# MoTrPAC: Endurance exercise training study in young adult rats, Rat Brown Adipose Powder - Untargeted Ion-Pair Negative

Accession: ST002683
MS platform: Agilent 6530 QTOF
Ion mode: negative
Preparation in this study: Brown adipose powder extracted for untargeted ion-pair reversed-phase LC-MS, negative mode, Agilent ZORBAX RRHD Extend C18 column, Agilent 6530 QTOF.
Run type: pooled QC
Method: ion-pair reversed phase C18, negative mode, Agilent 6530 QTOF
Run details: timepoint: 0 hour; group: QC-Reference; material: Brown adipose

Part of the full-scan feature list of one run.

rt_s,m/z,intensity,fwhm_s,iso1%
914,1059.183,1.9e3,5,-
915,604.363,6.2e3,5,38
915,546.302,6.2e3,5,26
915,673.368,5.1e3,5,44
915,386.195,5.0e3,5,21
915,804.253,4.7e3,5,-
915,753.291,4.6e3,5,-
915,719.276,4.5e3,5,-
915,716.256,3.2e3,6,-
915,862.269,2.7e3,4,-
915,801.234,2.6e3,4,-
915,563.272,2.5e3,4,-
915,713.354,2.4e3,5,-
915,886.212,2.2e3,4,-
915,1093.202,2.2e3,4,-
915,947.248,2.1e3,4,-
915,1038.018,1.9e3,25,-
915,670.393,1.9e3,4,-
915,464.342,1.7e3,5,-
916,687.384,7.4e3,5,33
916,668.314,5.9e3,5,30
916,481.331,5.1e3,4,-
916,469.284,4.4e3,6,-
916,838.269,3.6e3,5,-
916,460.284,3.1e3,5,-
916,526.459,2.4e3,5,-
916,684.411,2.3e3,3,-
916,1008.224,1.8e3,4,-
917,537.256,6.1e3,6,25
917,622.233,3.6e3,4,-
917,707.211,3.0e3,5,-
917,513.311,3.0e3,5,34
917,566.502,2.2e3,6,-
917,792.188,2.0e3,4,-
917,375.250,1.8e3,4,-
917,601.362,1.7e3,4,-
918,820.517,4.1e3,9,48
918,528.474,3.4e3,12,-
918,577.423,2.6e3,4,-
918,299.202,2.6e3,5,-
918,459.129,2.5e3,5,-
918,1117.563,2.1e3,4,49
918,534.282,2.1e3,5,-
918,441.222,1.8e3,5,-
918,1022.667,1.7e3,4,69
919,947.609,7.2e3,4,51
919,437.291,5.7e3,5,-
919,806.501,4.3e3,9,-
919,353.216,4.3e3,7,-
919,1032.587,3.3e3,6,54
919,1134.656,2.8e3,5,62
919,857.526,2.0e3,6,-
920,309.204,6.6e3,5,23
920,807.505,3.7e3,6,40
920,540.331,3.5e3,8,47
920,721.327,3.1e3,5,-
920,724.302,2.6e3,6,35
920,718.351,1.9e3,7,-
921,281.249,5.1e3,7,-
921,381.247,4.0e3,14,-
921,905.493,1.7e3,8,59
921,583.258,1.7e3,4,-
922,1045.662,2.7e3,6,42
922,265.218,2.4e3,5,-
922,472.236,2.2e3,5,-
922,1023.485,2.2e3,11,56
922,891.478,1.9e3,8,61
922,484.366,1.7e3,5,-
922,905.500,1.7e3,7,-
923,572.319,3.6e3,7,31
924,363.220,2.6e3,4,-
924,973.626,2.4e3,5,68
924,585.412,2.1e3,4,-
924,382.251,2.0e3,10,-
924,601.349,1.7e3,6,-
925,563.272,7.1e3,5,25
925,1078.669,6.5e3,7,63
925,648.250,3.9e3,6,-
925,733.227,3.4e3,5,48
925,818.206,2.4e3,6,-
926,437.291,6.8e3,5,35
926,1178.180,5.9e3,8,34
926,1104.684,4.8e3,5,77
926,665.339,4.7e3,6,-
926,1163.647,4.6e3,5,58
926,662.366,3.9e3,5,-
926,528.311,3.7e3,6,34
926,1189.660,2.9e3,4,60
926,435.253,2.0e3,8,-
926,566.348,1.9e3,9,-
926,832.518,1.7e3,5,66
926,988.159,1.6e3,6,-
927,1093.202,7.6e3,7,38
927,729.386,5.4e3,6,33
927,774.566,5.2e3,5,46
927,633.351,2.8e3,6,58
927,814.362,1.9e3,4,-
928,395.249,7.5e3,4,34
928,507.442,3.8e3,5,-
928,420.197,2.9e3,7,-
928,748.551,2.6e3,7,46
928,529.429,2.3e3,6,-
928,435.129,2.3e3,5,-
928,432.156,1.7e3,4,-
929,255.231,4.4e3,7,16
929,848.580,4.1e3,5,47
929,417.225,2.5e3,6,-
929,457.402,2.0e3,6,-
930,509.146,4.4e3,4,-
930,677.456,3.5e3,4,66
930,655.473,2.6e3,4,63
930,315.234,2.5e3,5,-
930,603.438,2.2e3,4,-
930,494.215,1.8e3,5,-
932,439.274,5.4e3,5,35
932,1024.209,4.6e3,6,33
933,939.231,5.7e3,5,36
933,1109.186,4.2e3,6,34
933,1194.165,3.9e3,5,35
933,654.365,2.7e3,5,-
933,743.448,2.5e3,6,-
933,681.325,2.4e3,4,-
933,526.459,2.1e3,8,35
934,691.216,7.5e3,5,-
934,606.239,6.3e3,6,22
934,776.194,5.8e3,5,30
934,483.300,5.3e3,5,-
934,946.149,4.0e3,6,33
934,861.172,3.7e3,5,-
934,1031.125,2.5e3,6,47
934,1116.105,2.3e3,5,-
935,527.329,2.9e3,6,-
935,424.391,2.6e3,5,-
935,401.339,1.9e3,7,-
935,341.319,1.8e3,5,-
935,615.380,1.7e3,6,-
936,485.145,6.1e3,6,21
936,470.215,5.5e3,5,-
936,538.352,4.6e3,5,36
936,467.240,4.4e3,5,27
936,395.262,2.6e3,13,-
936,798.567,2.4e3,5,55
936,482.169,2.2e3,4,-
936,796.260,2.0e3,7,-
936,623.416,2.0e3,6,-
936,881.236,1.9e3,5,-
936,711.283,1.8e3,6,-
937,737.488,3.0e3,5,43
937,716.239,3.0e3,7,-
937,466.297,2.0e3,8,-
937,1056.149,1.8e3,6,-
937,606.377,1.7e3,6,-
938,609.278,7.0e3,6,31
938,609.352,6.2e3,6,28
938,631.259,4.4e3,6,-
938,801.215,3.1e3,6,-
938,886.192,2.8e3,5,-
938,520.313,2.6e3,7,-
938,971.170,2.5e3,5,-
938,1141.123,2.1e3,5,96
938,699.385,1.8e3,5,-
938,457.317,1.8e3,8,-
939,605.456,6.9e3,3,-
939,475.247,2.3e3,4,-
940,568.362,7.4e3,8,35
940,547.278,6.2e3,7,28
940,632.256,6.1e3,5,22
940,656.315,5.1e3,7,29
940,826.270,4.8e3,6,32
940,717.233,4.7e3,5,28
940,458.169,3.3e3,8,-
940,887.189,3.3e3,7,-
940,996.223,3.2e3,5,36
940,1081.203,2.6e3,7,39
940,1057.143,2.2e3,6,-
940,741.289,1.9e3,7,65
941,788.582,4.5e3,4,52
941,802.212,4.2e3,7,44
941,531.192,4.0e3,5,17
941,774.566,3.8e3,6,57
941,528.218,3.4e3,5,38
941,911.247,3.1e3,7,49
941,748.436,2.9e3,4,-
941,534.166,2.9e3,4,-
941,972.167,2.9e3,7,38
941,651.079,2.8e3,34,-
941,595.320,2.2e3,5,-
941,751.412,2.1e3,4,-
941,533.398,1.9e3,5,-
941,1166.179,1.8e3,7,48
941,948.868,1.8e3,5,-
942,609.527,4.8e3,6,50
942,678.391,2.4e3,9,-
942,379.158,2.4e3,5,-
943,1122.996,3.4e3,30,-
943,990.989,1.9e3,31,-
943,910.994,1.7e3,26,-
943,473.298,1.7e3,4,-
944,868.065,3.1e3,32,-
944,750.072,2.1e3,31,-
